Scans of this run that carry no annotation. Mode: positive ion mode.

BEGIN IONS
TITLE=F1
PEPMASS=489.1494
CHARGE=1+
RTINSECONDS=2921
74.0580 100
75.0250 17
90.9811 8
103.1010 6
105.0080 85
119.1161 32
119.9581 6
123.0861 71
167.0710 9
184.0761 15
201.7970 6
202.2200 6
241.0911 7
264.2220 6
304.0760 6
328.3830 8
359.1320 6
376.2030 6
393.1650 6
394.8340 6
399.6911 8
400.9181 41
405.1421 7
411.1331 65
418.8860 38
419.2810 15
433.0410 6
485.5120 7
END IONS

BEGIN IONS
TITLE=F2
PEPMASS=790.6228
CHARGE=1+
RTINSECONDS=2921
86.0320 7
184.0410 100
185.0211 26
186.0240 13
END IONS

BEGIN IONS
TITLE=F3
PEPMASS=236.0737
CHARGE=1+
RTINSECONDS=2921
55.9990 10
57.0200 100
57.9320 22
58.9931 12
77.0690 18
88.9110 5
90.8710 5
94.9750 46
96.0220 5
102.1180 36
104.0891 10
105.0140 5
106.9741 5
121.0660 8
123.0610 5
124.0180 9
132.9830 6
134.1261 8
136.0700 5
140.9830 71
158.9710 6
175.1341 5
176.1970 6
179.0331 44
180.1570 96
182.0971 5
218.1530 11
218.9730 54
END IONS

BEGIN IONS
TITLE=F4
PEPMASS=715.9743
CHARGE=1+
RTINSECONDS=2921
354.8090 14
356.7470 39
371.6880 11
384.7810 79
399.7870 47
425.8321 21
426.3330 12
426.8620 100
441.7520 42
467.8980 12
468.8130 98
469.4830 14
483.7361 26
484.2190 20
493.9611 11
495.7690 15
510.9051 83
511.2960 19
514.8560 45
515.7280 12
521.8760 29
537.2910 9
542.9830 41
549.9720 15
579.0170 81
591.9100 25
606.0520 32
606.4390 17
END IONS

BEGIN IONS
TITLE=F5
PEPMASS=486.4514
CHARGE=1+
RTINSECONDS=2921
59.0681 20
60.0890 100
88.1150 29
103.1381 7
114.0070 3
214.9380 3
341.0470 6
358.2921 4
358.7900 13
371.7390 4
374.8640 4
402.0431 3
402.8020 13
430.8990 8
468.0090 4
END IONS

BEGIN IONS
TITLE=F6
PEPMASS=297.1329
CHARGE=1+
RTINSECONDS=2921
54.9040 24
56.9660 16
68.9670 9
71.0700 5
73.0050 24
74.0730 4
74.9811 6
81.0810 13
82.9491 10
85.0710 7
91.0020 21
93.0201 5
95.0630 5
121.0950 7
125.1310 5
133.0151 8
149.0841 4
199.1461 4
225.1120 32
226.0290 15
227.0641 100
227.9190 4
228.9860 13
236.9840 4
279.0780 7
281.1501 5
282.7450 4
283.1060 10
END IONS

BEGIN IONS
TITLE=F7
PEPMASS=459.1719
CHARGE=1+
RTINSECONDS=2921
72.9760 19
85.1120 10
88.0460 18
90.9651 35
102.1020 13
119.0981 20
149.0191 69
149.9291 29
159.0950 44
166.9710 75
167.9820 33
221.0641 95
221.9140 29
224.9850 100
225.9430 60
227.1260 18
227.8141 18
239.0290 77
239.7570 23
240.0991 83
257.2471 10
280.9700 14
295.1681 16
296.0980 21
299.1030 76
299.8550 48
300.2010 48
370.1470 15
END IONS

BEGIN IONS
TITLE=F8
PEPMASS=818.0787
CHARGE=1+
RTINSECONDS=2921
86.0190 5
109.0700 4
125.0510 6
149.1461 8
183.8230 5
184.1690 100
184.9950 19
312.3361 8
356.7381 11
384.3430 9
385.0950 15
396.6761 8
449.3740 11
469.0360 5
483.8330 12
494.0710 7
496.2371 7
510.8671 12
511.2921 4
521.6931 5
525.7760 7
526.5840 6
533.6481 6
537.9490 5
552.7941 21
571.9631 6
712.0940 6
758.4061 11
END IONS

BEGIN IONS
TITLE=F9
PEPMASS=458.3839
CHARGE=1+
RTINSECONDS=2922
66.9970 5
70.9890 6
85.1040 6
88.0690 100
88.9771 7
109.0740 10
114.1050 6
123.0931 7
127.0150 44
146.9590 6
153.1130 5
176.8990 7
181.0701 28
185.1110 6
225.2531 12
284.6951 6
308.0790 6
341.0100 5
351.0400 6
354.2050 5
356.6920 6
358.2030 13
396.2220 6
398.3051 7
400.2860 7
402.8050 5
424.1730 6
454.3090 8
END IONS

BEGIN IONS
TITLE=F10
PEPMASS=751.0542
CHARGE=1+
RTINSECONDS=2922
88.0890 100
102.1330 51
123.0600 3
328.2931 5
351.2860 3
383.4160 3
386.9580 7
426.0460 4
453.0170 4
478.9711 4
484.7610 4
508.2300 5
508.7540 6
509.6220 6
574.4200 9
621.2341 6
690.8480 3
697.6590 6
END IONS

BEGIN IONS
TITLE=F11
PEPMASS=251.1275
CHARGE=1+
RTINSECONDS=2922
56.9261 14
58.9481 100
95.0300 12
98.9621 22
104.9670 3
117.0450 4
120.0610 9
121.0080 4
148.9570 21
152.9500 3
174.9991 4
191.0391 3
233.1360 9
END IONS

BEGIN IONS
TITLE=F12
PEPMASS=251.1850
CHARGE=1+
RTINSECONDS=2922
56.9720 69
58.9440 100
59.9730 47
68.8851 9
88.1040 25
94.9740 11
98.8981 13
100.9950 17
135.1320 11
147.0020 9
149.0811 17
149.8600 21
152.0151 13
153.9330 10
165.9540 10
177.9461 12
191.1350 32
191.9600 23
195.9790 53
206.2420 25
207.2331 21
209.2420 13
216.0961 10
219.1271 12
224.0930 29
233.9160 13
234.2451 42
235.0950 58
END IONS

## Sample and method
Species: Homo sapiens
Instrument: Orbitrap Eclipse
Study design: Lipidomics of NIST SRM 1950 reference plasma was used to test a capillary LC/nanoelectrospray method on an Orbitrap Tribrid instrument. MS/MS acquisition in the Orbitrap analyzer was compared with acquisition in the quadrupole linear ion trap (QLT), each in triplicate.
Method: MS/MS in quadrupole linear ion trap
Material: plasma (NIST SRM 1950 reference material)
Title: Maximizing MS/MS Acquisition for Lipidomics Using Capillary Separation and Orbitrap Tribrid Mass Spectrometer
Keywords: lipidomics, nanoLC, tribrid instrument
